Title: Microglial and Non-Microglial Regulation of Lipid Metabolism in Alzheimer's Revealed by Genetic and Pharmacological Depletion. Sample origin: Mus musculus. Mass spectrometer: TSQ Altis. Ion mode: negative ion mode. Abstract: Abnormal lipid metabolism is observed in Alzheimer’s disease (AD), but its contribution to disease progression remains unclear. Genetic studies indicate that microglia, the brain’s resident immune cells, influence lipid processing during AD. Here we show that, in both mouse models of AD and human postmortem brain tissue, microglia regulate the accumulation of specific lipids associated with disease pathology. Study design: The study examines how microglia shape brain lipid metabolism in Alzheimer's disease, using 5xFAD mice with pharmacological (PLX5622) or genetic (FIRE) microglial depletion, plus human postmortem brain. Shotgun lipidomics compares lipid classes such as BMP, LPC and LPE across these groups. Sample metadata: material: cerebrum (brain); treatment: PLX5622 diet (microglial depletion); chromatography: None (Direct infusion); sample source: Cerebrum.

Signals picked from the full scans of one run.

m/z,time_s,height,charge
940.3,13,2.3e4,-
581.1,13,2.1e4,-
762.5,13,1.9e4,-
637.6,13,1.4e4,-
974.9,13,1.2e4,-
693.3,14,4.1e4,1
847.1,14,3.0e4,-
838.2,14,2.5e4,-
789.7,14,1.9e4,-
845.4,14,1.8e4,-
764.3,14,1.7e4,-
631.1,14,1.7e4,-
558.9,14,1.7e4,-
754.9,14,1.6e4,-
669.2,14,1.5e4,-
552.5,14,1.2e4,-
725.7,14,1.1e4,-
907.1,15,2.5e4,-
746.1,15,2.3e4,-
704.3,15,2.2e4,-
729.8,15,2.2e4,-
985.6,15,2.1e4,-
700.4,15,2.0e4,-
633.5,15,1.9e4,-
657.3,15,1.9e4,-
784.3,15,1.9e4,-
901.3,15,1.7e4,-
793.2,15,1.5e4,-
524.0,15,1.4e4,-
668.5,15,1.3e4,-
594.4,15,1.3e4,-
644.6,15,1.0e4,-
832.5,16,3.7e4,-
871.2,16,2.7e4,-
973.0,16,2.5e4,-
687.2,16,2.1e4,-
957.8,16,1.7e4,-
650.1,16,1.4e4,-
690.3,16,1.2e4,-
576.1,16,1.1e4,-
960.8,16,9.7e3,-
886.6,17,5.7e4,-
806.4,17,3.6e4,-
841.3,17,3.3e4,-
931.0,17,2.7e4,-
954.0,17,2.3e4,-
881.8,17,2.2e4,-
537.1,17,2.1e4,-
965.1,17,1.9e4,-
580.1,17,1.7e4,-
505.1,17,1.6e4,-
771.2,18,2.4e4,-
666.5,18,2.3e4,-
765.1,18,1.9e4,-
934.8,18,1.8e4,-
968.7,18,1.7e4,-
648.2,18,1.2e4,-
969.2,19,2.0e4,-
887.9,19,1.9e4,-
977.4,19,1.2e4,-
941.0,20,3.8e4,-
954.4,20,3.6e4,-
911.1,20,3.5e4,-
699.9,20,2.9e4,-
532.5,20,2.5e4,-
568.3,20,2.2e4,-
760.0,20,1.7e4,-
845.2,21,3.8e4,-
899.9,21,3.5e4,-
861.1,21,3.4e4,-
944.5,21,3.4e4,-
958.6,21,3.1e4,-
910.4,21,3.1e4,-
925.2,21,2.6e4,-
853.2,21,2.4e4,-
989.4,21,2.4e4,-
915.0,21,1.7e4,-
911.7,21,1.7e4,-
978.9,21,1.6e4,-
816.5,22,4.4e4,1
876.6,22,4.2e4,-
781.6,22,3.9e4,-
501.2,22,3.3e4,-
866.7,22,3.2e4,-
829.2,22,3.1e4,-
830.4,22,3.1e4,-
946.6,22,3.1e4,-
934.4,22,2.9e4,-
624.7,22,2.5e4,-
702.8,22,2.3e4,-
718.4,23,5.4e4,-
837.6,23,5.1e4,-
786.9,23,4.4e4,-
631.4,23,4.0e4,-
621.4,23,3.7e4,-
942.8,23,3.6e4,-
850.9,23,3.3e4,-
853.6,23,3.2e4,-
730.3,23,2.9e4,-
904.5,23,2.9e4,-
978.3,23,2.9e4,-
658.9,23,2.8e4,-
902.5,23,2.7e4,-
538.2,23,2.6e4,-
642.6,23,2.5e4,-
644.6,23,2.4e4,-
667.6,23,2.2e4,-
829.6,23,2.2e4,-
640.3,23,2.1e4,-
733.7,23,2.1e4,-
576.4,23,2.0e4,-
744.2,24,7.2e4,-
813.7,24,3.8e4,-
952.2,24,3.7e4,-
929.5,24,3.4e4,-
949.4,24,3.3e4,-
992.9,24,3.0e4,-
624.4,24,2.9e4,-
670.5,24,2.6e4,-
852.6,24,2.5e4,-
873.6,24,2.5e4,-
933.5,24,2.5e4,-
874.1,24,2.4e4,-
676.5,24,2.0e4,-
576.0,24,2.0e4,-
945.7,24,1.9e4,-
760.5,25,4.8e4,-
825.6,25,4.8e4,-
820.8,25,4.5e4,1
788.1,25,4.4e4,-
897.0,25,3.9e4,-
991.0,25,3.7e4,-
823.5,25,3.4e4,-
545.4,25,3.1e4,-
574.4,25,3.1e4,-
994.6,25,3.1e4,-
881.5,25,3.0e4,1
971.7,25,2.7e4,-
582.4,25,2.6e4,-
802.3,25,2.3e4,-
979.9,25,1.8e4,-
628.2,25,1.6e4,-
990.2,25,1.4e4,-
963.2,26,4.7e4,-
646.8,26,4.4e4,-
724.4,26,4.1e4,-
916.4,26,4.0e4,1
855.5,26,3.9e4,1
828.8,26,3.8e4,-
805.7,26,3.7e4,-
877.3,26,3.7e4,-
892.5,26,3.5e4,-
911.4,26,3.4e4,-
566.4,26,3.2e4,-
708.6,26,3.1e4,-
893.9,26,3.0e4,-
801.4,26,2.8e4,-
682.4,26,2.6e4,-
935.7,26,2.6e4,-
757.9,26,2.5e4,-
832.0,26,2.1e4,-
881.1,27,3.9e4,-
814.4,27,3.4e4,-
866.4,27,3.2e4,-
536.1,27,3.2e4,-
649.6,27,3.0e4,-
972.8,27,2.9e4,-
556.3,27,2.8e4,-
926.0,27,2.3e4,-
713.0,27,2.0e4,-
868.0,27,1.7e4,-
969.5,28,4.3e4,-
675.5,28,3.8e4,-
598.4,28,3.5e4,-
604.3,28,3.5e4,-
982.6,28,3.2e4,-
895.9,28,2.8e4,-
952.0,28,2.8e4,-
941.9,28,2.7e4,-
931.8,28,2.6e4,-
532.3,28,2.2e4,-
925.5,29,4.2e4,-
858.8,29,4.1e4,-
907.4,29,3.6e4,-
852.7,29,3.5e4,-
867.4,29,3.4e4,-
553.2,29,3.1e4,-
986.2,29,3.0e4,-
937.2,29,2.9e4,-
973.4,29,2.8e4,-
846.1,29,2.4e4,-
845.5,30,4.4e4,-
843.5,30,3.7e4,-
940.4,30,3.7e4,-
674.6,30,3.2e4,-
618.4,30,3.1e4,-
914.7,30,3.1e4,-
930.6,30,2.8e4,-
873.2,30,2.6e4,-
872.2,30,2.5e4,-
